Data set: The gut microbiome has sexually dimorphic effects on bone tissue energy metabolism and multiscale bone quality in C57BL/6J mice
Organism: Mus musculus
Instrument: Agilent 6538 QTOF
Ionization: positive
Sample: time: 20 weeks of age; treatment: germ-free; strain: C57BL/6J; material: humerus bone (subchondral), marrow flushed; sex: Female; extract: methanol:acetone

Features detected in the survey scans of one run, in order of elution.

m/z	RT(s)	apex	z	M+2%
243.936	1140	1.5e3	-	-
131.927	1142	8.9e3	-	-
150.929	1142	2.0e3	-	-
100.074	1142	1.7e3	-	-
120.952	1142	1.5e3	-	-
135.001	1142	1.4e3	-	-
208.911	1143	1.8e3	-	-
112.987	1143	1.5e3	-	-
193.928	1144	1.8e3	-	-
1259.931	1144	1.6e3	-	-
109.099	1144	1.6e3	-	-
305.239	1144	1.4e3	-	-
124.963	1146	5.0e3	-	-
217.097	1146	3.5e3	-	-
120.949	1146	1.9e3	-	-
149.935	1146	1.3e3	-	-
100.939	1147	5.6e3	-	-
164.992	1147	2.7e3	-	-
134.891	1147	2.2e3	-	-
191.938	1147	1.5e3	-	-
138.994	1148	3.0e3	-	-
110.974	1148	1.7e3	-	-
141.953	1150	9.2e3	-	-
114.955	1150	3.9e3	-	-
214.915	1150	3.6e3	-	-
158.972	1150	3.1e3	-	-
231.905	1150	1.3e3	-	-
123.054	1151	5.2e3	-	-
172.856	1151	1.8e3	-	-
152.901	1151	1.7e3	-	-
110.970	1152	1.6e3	-	-
132.936	1154	2.1e3	-	-
201.883	1154	2.0e3	-	-
198.909	1154	1.7e3	-	-
130.978	1154	1.5e3	-	-
100.928	1155	1.0e4	-	-
142.958	1157	1.5e3	-	-
120.964	1158	6.5e3	-	-
111.011	1158	1.5e3	-	-
162.903	1158	1.1e3	-	-
132.899	1159	4.4e3	-	-
115.956	1161	9.4e3	1	-
168.951	1161	2.7e3	-	-
102.951	1161	2.1e3	-	-
176.986	1161	1.9e3	-	-
126.062	1161	1.5e3	-	-
305.148	1161	1.3e3	-	-
149.021	1161	1.1e3	-	-
178.024	1163	1.7e3	-	-
151.918	1163	1.2e3	-	-
266.954	1165	1.3e3	-	-
132.099	1165	1.1e3	-	-
217.103	1166	3.7e3	-	-
244.915	1166	3.1e3	-	-
158.972	1166	3.1e3	-	-
111.940	1166	2.5e3	-	-
204.884	1166	1.2e3	-	-
130.922	1167	4.2e3	-	-
381.291	1167	1.4e3	-	-
142.958	1167	1.2e3	-	-
108.077	1169	1.6e3	-	-
294.896	1169	1.6e3	-	-
126.965	1170	2.0e3	-	-
143.995	1170	1.4e3	-	-
156.957	1172	1.7e3	-	-
130.982	1173	2.2e3	-	-
102.053	1173	2.2e3	-	-
110.970	1173	1.7e3	-	-
193.923	1173	1.5e3	-	-
305.154	1173	1.3e3	-	-
425.210	1174	1.3e3	-	-
120.964	1176	7.1e3	-	-
149.905	1176	2.2e3	-	-
111.965	1176	2.1e3	-	-
305.239	1176	1.2e3	-	-
217.097	1177	3.2e3	-	-
285.276	1177	2.0e3	-	-
175.915	1178	1.8e3	-	-
137.958	1180	2.3e3	-	-
150.912	1180	1.7e3	-	-
161.977	1180	1.6e3	-	-
133.008	1180	1.5e3	-	-
105.008	1180	1.5e3	-	-
116.973	1182	4.4e3	-	-
102.937	1182	4.3e3	-	-
130.962	1182	1.4e3	-	-
134.887	1184	2.0e3	-	-
112.987	1184	1.5e3	-	-
178.903	1184	1.1e3	-	-
220.932	1185	1.9e3	-	-
193.928	1185	1.8e3	-	-
133.908	1186	1.6e3	-	-
381.291	1186	1.3e3	-	-
116.992	1188	2.8e3	-	-
116.947	1188	1.3e3	-	-
150.929	1189	1.9e3	-	-
149.901	1189	1.7e3	-	-
191.952	1189	1.3e3	-	-
266.954	1189	1.0e3	-	-
120.968	1191	6.0e3	-	-
134.940	1191	2.5e3	-	-
106.062	1191	1.5e3	-	-
120.949	1191	1.4e3	-	-
215.083	1191	1.1e3	-	-
110.945	1192	3.9e3	-	-
145.925	1192	1.6e3	-	-
190.927	1192	1.3e3	-	-
138.961	1192	1.2e3	-	-
126.961	1193	2.1e3	-	-
149.042	1193	1.7e3	-	-
1521.952	1193	1.2e3	-	-
248.893	1193	1.1e3	-	-
217.103	1195	4.6e3	-	-
138.101	1195	2.1e3	-	-
132.063	1195	1.8e3	-	-
1559.921	1196	9.3e2	-	-
1243.958	1197	2.4e3	-	-
301.134	1197	1.8e3	-	-
121.968	1197	1.5e3	-	-
158.976	1199	3.3e3	-	-
118.907	1199	2.8e3	-	-
116.958	1199	1.3e3	-	-
120.964	1200	5.7e3	-	-
130.978	1200	2.6e3	-	-
111.940	1200	1.9e3	-	-
176.986	1200	1.2e3	-	-
277.210	1200	1.2e3	-	-
172.861	1200	1.2e3	-	-
132.099	1201	2.2e3	-	-
120.078	1203	1.9e3	-	-
120.010	1203	1.0e3	-	-
138.097	1204	2.5e3	-	-
126.965	1204	2.1e3	-	-
198.909	1206	1.1e3	-	-
270.912	1207	1.6e3	-	-
120.949	1207	1.5e3	-	-
259.125	1207	1.3e3	-	-
108.957	1208	5.0e3	-	-
110.974	1208	1.7e3	-	-
135.001	1208	1.4e3	-	-
285.271	1210	2.3e3	-	-
138.961	1211	1.5e3	-	-
156.957	1212	2.0e3	-	-
111.011	1212	1.5e3	-	-
240.958	1212	1.4e3	-	-
100.939	1214	5.4e3	-	-
152.901	1214	1.7e3	-	-
145.925	1214	1.6e3	-	-
190.927	1214	1.4e3	-	-
148.906	1214	1.3e3	-	-
126.062	1214	1.0e3	-	-
142.958	1215	1.6e3	-	-
118.991	1215	1.1e3	-	-
100.074	1216	1.6e3	-	-
231.905	1218	1.1e3	-	-
120.968	1219	6.2e3	-	-
204.889	1219	1.1e3	-	-
134.988	1221	2.3e3	-	-
111.940	1221	1.9e3	-	-
120.078	1221	1.8e3	-	-
164.916	1221	1.7e3	-	-
425.210	1221	1.4e3	-	-
381.291	1221	1.4e3	-	-
134.887	1221	1.3e3	-	-
243.936	1221	1.2e3	-	-
226.901	1222	1.2e3	-	-
195.909	1223	3.9e3	-	-
123.077	1223	1.2e3	-	-
220.927	1223	9.8e2	-	-
102.951	1225	2.3e3	-	-
111.011	1225	2.2e3	-	-
1259.931	1225	1.6e3	-	-
193.923	1225	1.6e3	-	-
114.951	1226	3.6e3	-	-
191.938	1226	1.6e3	-	-
152.901	1226	1.2e3	-	-
193.972	1226	1.1e3	-	-
120.964	1227	5.2e3	-	-
149.905	1227	2.2e3	-	-
267.113	1227	1.2e3	-	-
126.961	1229	1.7e3	-	-
158.946	1229	1.6e3	-	-
191.952	1229	1.3e3	-	-
158.959	1230	2.4e3	-	-
381.291	1230	1.6e3	-	-
126.124	1230	1.5e3	-	-
190.927	1230	1.1e3	-	-
133.908	1231	1.7e3	-	-
109.099	1231	1.2e3	-	-
176.926	1233	6.2e3	-	-
149.021	1233	1.2e3	-	-
246.857	1236	1.5e3	-	-
149.901	1237	2.0e3	-	-
1221.976	1238	2.2e3	-	-
294.896	1238	1.4e3	-	-
226.906	1238	1.2e3	-	-
217.103	1240	4.0e3	-	-
243.936	1240	1.2e3	-	-
130.998	1241	3.0e3	-	-
133.008	1241	1.6e3	-	-
